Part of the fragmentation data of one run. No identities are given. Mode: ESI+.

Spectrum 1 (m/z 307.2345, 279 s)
[111.115,12.9]
[139.066,6.1]
[157.086,4.3]
[247.062,11.8]
[248.072,4.5]
[259.064,15.6]
[271.037,12.7]
[287.039,87.5]
[288.056,18.8]
[289.070,100.0]
[290.041,11.6]

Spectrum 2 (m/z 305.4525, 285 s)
[259.039,21.1]
[287.034,100.0]
[288.013,14.9]

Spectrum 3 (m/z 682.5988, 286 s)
[361.116,6.1]
[376.983,5.8]
[566.936,6.9]
[635.138,4.0]
[664.011,13.5]
[665.278,100.0]
[666.215,18.5]
[666.423,6.1]

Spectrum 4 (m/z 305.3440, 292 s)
[259.049,26.6]
[287.027,100.0]
[288.067,14.4]

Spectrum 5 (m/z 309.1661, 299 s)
[123.087,59.6]
[141.079,54.7]
[151.016,44.7]
[159.079,73.3]
[160.042,6.4]
[169.024,100.0]
[170.000,6.2]
[221.044,7.9]
[249.081,9.2]
[263.103,7.7]
[273.039,9.8]
[290.078,28.6]
[291.049,80.2]
[292.088,9.8]

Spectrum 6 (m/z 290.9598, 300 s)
[123.096,22.6]
[163.007,8.1]
[167.053,15.5]
[188.951,10.4]
[192.037,47.1]
[193.021,98.7]
[194.976,37.5]
[213.108,15.2]
[227.063,20.2]
[231.037,12.2]
[245.083,25.9]
[255.037,34.3]
[272.030,11.8]
[273.062,100.0]

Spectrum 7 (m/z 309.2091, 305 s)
[123.084,57.6]
[141.095,55.6]
[151.008,37.1]
[159.076,62.2]
[169.018,100.0]
[170.013,5.2]
[192.968,4.6]
[221.022,6.2]
[249.037,5.6]
[263.072,6.4]
[273.067,10.6]
[290.049,5.0]
[291.066,63.4]
[292.062,9.6]

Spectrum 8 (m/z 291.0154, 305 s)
[123.111,20.0]
[167.027,13.6]
[181.035,14.2]
[188.991,13.1]
[192.066,19.4]
[192.993,75.0]
[194.980,45.1]
[213.042,11.6]
[216.974,10.7]
[227.057,22.7]
[231.037,19.4]
[245.077,28.3]
[255.075,24.3]
[273.047,100.0]

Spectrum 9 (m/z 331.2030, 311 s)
[190.961,5.6]
[232.981,100.0]
[233.955,8.7]
[289.093,10.2]
[313.033,32.4]

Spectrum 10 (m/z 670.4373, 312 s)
[380.066,9.0]
[401.034,6.6]
[460.026,37.5]
[461.079,7.5]
[474.997,5.7]
[478.065,41.8]
[553.073,9.0]
[554.029,100.0]
[554.997,40.8]
[571.986,7.3]
[572.963,11.8]
[606.016,7.6]
[632.987,6.0]
[652.031,7.7]

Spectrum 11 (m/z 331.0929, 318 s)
[191.011,5.6]
[232.995,100.0]
[234.041,5.4]
[289.048,11.0]
[313.045,27.5]

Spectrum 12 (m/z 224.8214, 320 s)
[109.119,12.5]
[113.068,38.2]
[123.080,11.1]
[137.080,23.7]
[147.068,19.1]
[151.051,15.1]
[165.049,59.3]
[167.016,12.1]
[175.039,18.3]
[179.055,58.5]
[183.099,13.0]
[193.021,21.4]
[205.017,27.1]
[207.054,100.0]

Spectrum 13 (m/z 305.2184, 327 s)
[218.963,12.8]
[228.937,8.5]
[230.926,9.0]
[237.045,7.0]
[241.040,28.4]
[242.026,5.6]
[246.999,21.8]
[259.067,46.0]
[260.042,5.5]
[269.014,100.0]
[270.045,14.1]
[287.021,96.8]
[288.036,8.1]

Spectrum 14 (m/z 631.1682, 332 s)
[327.016,100.0]
[328.044,16.4]
[595.083,6.2]
[613.104,11.8]

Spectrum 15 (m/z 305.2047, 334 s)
[207.021,4.7]
[218.977,9.5]
[228.993,8.1]
[230.967,6.7]
[236.980,9.1]
[241.036,33.5]
[243.024,4.5]
[246.992,19.9]
[259.021,40.4]
[269.032,100.0]
[270.058,6.6]
[276.959,4.8]
[285.063,5.8]
[287.045,96.3]

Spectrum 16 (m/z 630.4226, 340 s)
[516.010,9.0]
[527.961,8.1]
[534.002,12.5]
[535.012,9.6]
[541.995,18.8]
[568.005,58.9]
[569.014,19.7]
[586.025,52.1]
[587.091,18.1]
[593.994,55.5]
[594.991,16.4]
[611.995,100.0]
[613.008,39.9]
[614.005,9.3]

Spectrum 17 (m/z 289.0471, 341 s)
[121.080,100.0]
[195.010,5.5]
[205.004,10.6]
[231.032,18.2]
[243.084,12.2]
[245.036,11.6]
[247.016,8.3]
[271.051,34.8]

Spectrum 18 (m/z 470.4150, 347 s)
[166.994,21.6]
[180.055,100.0]
[181.114,13.1]
[194.973,19.7]
[291.040,19.0]
[453.096,16.4]
[454.175,6.2]

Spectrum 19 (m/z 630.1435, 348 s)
[308.115,15.1]
[321.080,15.8]
[407.973,17.3]
[584.025,22.9]
[585.025,14.5]
[586.142,20.2]
[593.102,30.4]
[594.136,39.0]
[595.074,32.4]
[596.043,13.6]
[610.141,100.0]
[611.135,87.4]
[612.086,79.8]
[613.057,35.1]

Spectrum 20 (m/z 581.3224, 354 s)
[245.092,21.0]
[273.063,87.5]
[274.113,12.0]
[291.056,100.0]
[292.058,12.3]

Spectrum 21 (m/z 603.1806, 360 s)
[311.088,12.2]
[312.057,4.1]
[313.028,100.0]
[314.024,15.3]

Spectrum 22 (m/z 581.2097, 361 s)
[203.026,4.4]
[245.054,12.0]
[273.091,93.8]
[274.089,16.9]
[291.060,100.0]
[292.095,11.3]
[436.022,4.2]
[562.193,4.7]
[563.074,5.9]

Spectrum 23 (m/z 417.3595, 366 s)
[179.025,6.0]
[207.088,5.2]
[231.081,11.7]
[249.046,100.0]
[250.072,12.8]
[399.096,6.9]

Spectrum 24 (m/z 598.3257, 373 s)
[289.070,7.7]
[308.053,13.4]
[345.075,15.9]
[346.134,20.5]
[347.080,27.6]
[388.196,100.0]
[389.185,12.9]
[429.188,10.7]
[483.044,9.8]
[556.202,21.5]
[563.122,26.5]
[579.127,76.3]
[580.118,68.3]
[581.124,20.3]

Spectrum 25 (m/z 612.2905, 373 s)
[361.094,5.8]
[367.073,9.3]
[409.141,24.0]
[410.070,9.3]
[427.100,88.4]
[428.088,24.6]
[559.098,6.2]
[576.120,4.9]
[577.119,34.8]
[578.124,11.3]
[593.021,15.0]
[594.128,11.6]
[595.097,100.0]
[596.052,28.4]

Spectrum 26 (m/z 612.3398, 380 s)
[409.130,10.9]
[427.173,62.5]
[428.156,15.1]
[453.047,10.7]
[455.115,6.9]
[497.065,8.3]
[559.152,7.1]
[576.124,9.4]
[577.081,33.4]
[578.180,10.1]
[593.095,58.1]
[594.083,95.8]
[595.072,100.0]
[596.092,14.2]

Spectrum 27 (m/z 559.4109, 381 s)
[355.178,12.0]
[373.164,44.6]
[374.213,8.8]
[391.135,29.4]
[519.041,4.3]
[523.156,22.8]
[524.039,4.5]
[540.131,15.0]
[541.116,100.0]
[542.128,32.2]

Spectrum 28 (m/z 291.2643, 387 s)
[123.133,61.9]
[167.054,16.1]
[169.028,13.1]
[193.029,72.4]
[195.003,56.4]
[204.993,12.2]
[213.061,18.9]
[221.030,14.6]
[227.084,17.2]
[231.068,12.7]
[245.091,10.4]
[255.050,13.2]
[273.057,100.0]
[274.058,12.9]

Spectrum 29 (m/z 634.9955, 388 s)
[346.997,7.3]
[437.965,39.4]
[438.978,9.9]
[485.070,4.8]
[536.039,100.0]
[537.015,27.9]
[537.985,6.3]
[591.101,15.9]
[592.071,4.1]
[617.034,20.1]
[618.026,6.5]
[619.066,4.6]

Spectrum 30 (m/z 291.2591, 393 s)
[123.072,57.2]
[150.998,11.8]
[167.023,17.1]
[169.028,14.3]
[193.021,73.8]
[194.963,50.2]
[204.997,15.6]
[212.996,14.4]
[221.025,18.4]
[227.024,14.8]
[231.045,25.4]
[245.106,11.4]
[255.018,13.5]
[273.057,100.0]

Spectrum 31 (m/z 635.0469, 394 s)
[346.994,7.1]
[437.968,34.1]
[438.974,12.9]
[485.051,7.3]
[513.044,4.3]
[536.013,100.0]
[536.990,34.2]
[537.986,8.5]
[591.086,18.2]
[615.995,4.9]
[617.041,20.2]
[618.059,8.0]
[619.029,5.0]

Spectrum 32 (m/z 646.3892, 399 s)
[291.086,95.2]
[355.073,48.5]
[357.070,39.4]
[434.108,96.2]
[480.002,91.7]
[501.355,44.4]
[548.080,58.5]
[549.035,37.3]
[551.622,75.3]
[552.076,100.0]
[604.016,46.2]
[627.119,62.1]
[628.048,55.6]
[630.068,45.8]

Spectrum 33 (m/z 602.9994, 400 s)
[311.047,72.4]
[312.051,28.8]
[313.045,100.0]
[314.062,16.8]
[315.083,20.1]

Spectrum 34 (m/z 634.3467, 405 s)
[345.032,9.2]
[397.075,5.7]
[437.963,49.7]
[438.986,10.9]
[520.011,6.8]
[535.029,6.6]
[535.989,100.0]
[536.952,21.8]
[538.010,10.5]
[591.103,11.0]
[615.042,12.5]
[616.010,8.2]
[617.019,13.8]
[618.060,10.9]

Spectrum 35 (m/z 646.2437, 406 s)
[348.985,27.0]
[357.142,19.9]
[434.116,21.4]
[471.071,100.0]
[488.993,47.5]
[500.220,19.3]
[603.097,19.1]
[611.049,19.9]
[627.115,47.2]
[628.086,28.8]
[629.058,43.8]
[629.368,21.2]
[630.048,19.8]
[636.050,24.2]

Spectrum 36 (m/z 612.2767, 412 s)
[231.024,5.5]
[287.038,5.7]
[303.081,8.0]
[308.087,100.0]
[309.105,19.5]
[383.124,7.6]
[455.074,6.2]
[497.087,17.9]
[568.131,5.5]
[577.100,9.4]
[592.125,4.8]
[593.077,20.2]
[594.098,9.8]
[595.111,13.4]

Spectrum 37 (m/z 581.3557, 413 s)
[371.153,6.7]
[389.120,6.6]
[423.144,18.0]
[424.103,6.3]
[441.125,13.5]
[465.118,7.6]
[467.052,9.7]
[483.097,13.8]
[493.089,8.4]
[511.102,21.5]
[512.137,6.6]
[545.143,6.5]
[563.133,100.0]
[564.099,25.0]

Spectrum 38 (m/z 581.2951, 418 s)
[273.097,7.4]
[353.100,6.2]
[371.159,7.0]
[423.082,22.8]
[424.096,7.2]
[441.075,14.1]
[465.127,10.4]
[467.076,14.6]
[483.088,27.4]
[493.092,10.2]
[511.086,33.4]
[545.125,10.7]
[563.140,100.0]
[564.164,37.4]

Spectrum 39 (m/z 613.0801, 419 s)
[287.060,12.4]
[305.058,8.6]
[409.084,6.0]
[437.096,20.8]
[438.129,5.7]
[445.081,5.6]
[455.074,100.0]
[456.061,18.9]
[577.141,5.8]
[595.087,32.1]
[596.108,11.4]

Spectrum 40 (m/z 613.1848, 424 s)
[285.026,6.3]
[287.020,15.8]
[305.096,9.7]
[409.058,6.1]
[437.073,17.3]
[438.063,7.1]
[445.155,8.7]
[455.060,100.0]
[456.058,21.1]
[577.104,8.1]
[578.194,4.6]
[594.133,5.8]
[595.109,50.7]
[596.086,14.7]

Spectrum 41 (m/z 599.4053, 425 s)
[291.103,7.2]
[413.157,8.1]
[414.115,4.2]
[431.189,11.6]
[465.028,5.5]
[467.099,6.6]
[483.087,23.1]
[484.099,6.8]
[563.152,31.4]
[564.146,17.1]
[581.129,100.0]
[582.062,27.0]

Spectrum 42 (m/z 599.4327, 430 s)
[291.054,6.4]
[413.132,6.4]
[431.117,6.5]
[483.118,35.6]
[484.128,8.3]
[563.152,7.4]
[580.138,9.8]
[581.115,100.0]
[582.096,29.6]

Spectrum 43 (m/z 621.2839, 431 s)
[313.054,5.0]
[331.083,4.6]
[337.081,5.4]
[355.079,10.0]
[453.151,26.1]
[454.130,5.8]
[505.100,11.2]
[523.101,28.1]
[524.100,5.8]
[585.029,4.5]
[602.131,12.9]
[603.124,100.0]
[604.094,34.9]
[605.131,9.8]

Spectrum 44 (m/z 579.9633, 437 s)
[353.151,7.1]
[395.165,10.0]
[413.162,8.7]
[423.126,20.8]
[439.187,7.2]
[441.116,10.9]
[465.144,8.7]
[467.077,12.1]
[483.083,26.7]
[493.125,9.2]
[545.158,7.8]
[561.131,26.8]
[562.159,9.0]
[563.146,100.0]

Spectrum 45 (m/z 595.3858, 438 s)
[218.991,8.6]
[273.115,7.6]
[287.068,24.1]
[291.060,24.2]
[292.115,5.0]
[305.065,20.8]
[365.078,5.5]
[391.101,4.9]
[409.121,18.1]
[427.131,28.3]
[559.089,8.6]
[576.108,5.2]
[577.108,100.0]
[578.091,31.8]

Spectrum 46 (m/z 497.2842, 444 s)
[168.975,7.5]
[301.054,5.7]
[311.081,16.7]
[312.089,5.2]
[329.056,100.0]
[330.049,20.0]
[451.112,5.2]
[461.039,4.7]
[479.046,23.8]
[480.091,5.6]

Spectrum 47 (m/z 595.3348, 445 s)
[273.115,8.5]
[291.017,6.8]
[305.043,11.1]
[371.209,4.9]
[400.130,5.3]
[409.127,28.1]
[410.156,8.3]
[427.127,81.2]
[428.118,13.5]
[559.078,14.9]
[576.083,19.0]
[577.096,100.0]
[578.096,29.6]
[579.092,7.3]

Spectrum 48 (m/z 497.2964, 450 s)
[169.042,7.9]
[283.088,4.9]
[301.073,7.3]
[311.039,15.8]
[329.030,100.0]
[330.043,16.4]
[451.074,6.0]
[461.038,5.3]
[479.051,13.1]
[480.020,4.3]

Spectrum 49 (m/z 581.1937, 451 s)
[193.017,5.3]
[273.067,14.0]
[291.066,27.3]
[371.169,24.4]
[372.188,4.7]
[395.133,7.3]
[413.164,34.5]
[414.122,8.8]
[423.071,4.7]
[441.094,6.3]
[493.077,11.1]
[545.081,6.8]
[563.141,100.0]
[564.112,31.8]

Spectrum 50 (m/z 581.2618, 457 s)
[273.141,6.6]
[291.086,11.0]
[371.125,7.4]
[413.151,18.2]
[414.193,4.8]
[423.067,7.0]
[441.083,10.1]
[467.004,4.2]
[483.091,5.9]
[493.078,6.5]
[545.121,6.6]
[562.171,4.3]
[563.124,100.0]
[564.117,32.8]

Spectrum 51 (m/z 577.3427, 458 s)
[325.121,11.2]
[367.129,16.8]
[383.156,9.9]
[409.107,17.4]
[419.103,14.2]
[437.084,22.3]
[479.054,18.6]
[489.076,11.1]
[541.118,19.3]
[557.080,43.3]
[558.084,55.3]
[559.087,100.0]
[560.100,31.3]
[561.078,16.1]

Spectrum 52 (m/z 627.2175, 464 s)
[287.038,17.1]
[340.966,16.6]
[437.029,18.8]
[438.083,8.5]
[455.085,100.0]
[456.078,23.4]
[469.076,6.2]
[559.138,7.6]
[577.074,12.9]
[591.091,9.1]
[595.040,7.9]
[607.063,8.7]
[609.138,60.8]
[610.079,15.6]

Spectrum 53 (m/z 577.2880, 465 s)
[325.113,5.6]
[339.142,5.2]
[367.154,18.4]
[368.151,5.0]
[385.125,12.7]
[391.159,5.2]
[409.085,19.6]
[489.023,6.1]
[507.087,6.3]
[541.160,6.0]
[557.159,6.2]
[559.115,100.0]
[560.107,26.4]
[561.144,6.2]

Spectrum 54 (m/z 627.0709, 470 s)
[341.053,14.9]
[414.110,28.0]
[415.203,67.7]
[437.076,26.2]
[455.028,66.6]
[456.042,20.8]
[471.082,18.8]
[487.004,17.9]
[592.108,14.2]
[607.177,21.1]
[608.061,17.7]
[609.091,100.0]
[610.131,46.1]
[611.039,43.2]

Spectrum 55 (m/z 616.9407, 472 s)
[229.004,4.9]
[313.091,4.5]
[327.060,7.3]
[411.148,100.0]
[412.160,21.8]
[449.165,8.0]
[529.151,7.9]
[545.179,7.5]
[571.165,5.2]
[573.155,33.8]
[574.121,10.7]
[589.079,18.3]
[590.063,5.3]
[599.069,6.2]

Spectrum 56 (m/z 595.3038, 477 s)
[291.063,26.3]
[305.055,16.6]
[381.077,12.7]
[399.127,19.3]
[409.061,14.4]
[427.140,28.3]
[437.087,12.1]
[455.081,21.4]
[497.115,10.9]
[559.103,26.5]
[560.069,11.7]
[577.085,100.0]
[578.089,28.7]
[579.135,13.5]

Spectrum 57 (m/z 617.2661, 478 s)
[262.022,7.0]
[327.038,9.7]
[407.149,11.0]
[411.119,100.0]
[412.184,32.7]
[545.202,15.6]
[546.079,6.8]
[573.132,59.4]
[574.099,18.5]
[581.019,7.0]
[589.066,28.6]
[590.140,6.8]
[599.093,23.9]
[601.145,9.8]

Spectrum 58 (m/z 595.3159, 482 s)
[287.058,17.9]
[291.075,15.0]
[305.009,8.1]
[309.008,8.6]
[367.130,14.0]
[409.112,18.0]
[427.122,28.7]
[437.053,12.7]
[455.074,28.2]
[559.084,27.4]
[560.106,11.2]
[577.096,100.0]
[578.066,24.2]
[579.078,8.7]

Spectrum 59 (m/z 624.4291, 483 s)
[299.007,13.3]
[300.030,4.4]
[308.067,6.8]
[317.061,13.1]
[414.134,100.0]
[415.146,23.4]
[416.215,4.8]
[582.206,5.7]
[606.173,7.8]
[607.117,4.6]

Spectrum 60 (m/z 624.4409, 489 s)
[299.012,10.4]
[308.120,9.2]
[317.039,14.7]
[414.153,100.0]
[415.131,19.9]
[540.904,9.4]
[542.188,5.2]
[575.004,6.7]
[582.089,6.1]
[583.230,5.3]
[589.138,6.1]
[605.106,23.8]
[606.069,21.0]
[607.055,24.5]

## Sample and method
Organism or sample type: Fungi
MS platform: amaZon X
Preparation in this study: Crude extracts of fungal strains in pure culture analysed by UPLC-ESI-MS/MS on an amaZon X ion trap.
Setting: root endosphere isolate
Material: crude extract of pure fungal culture
Method: UPLC-ESI-MS/MS, amaZon X
Project: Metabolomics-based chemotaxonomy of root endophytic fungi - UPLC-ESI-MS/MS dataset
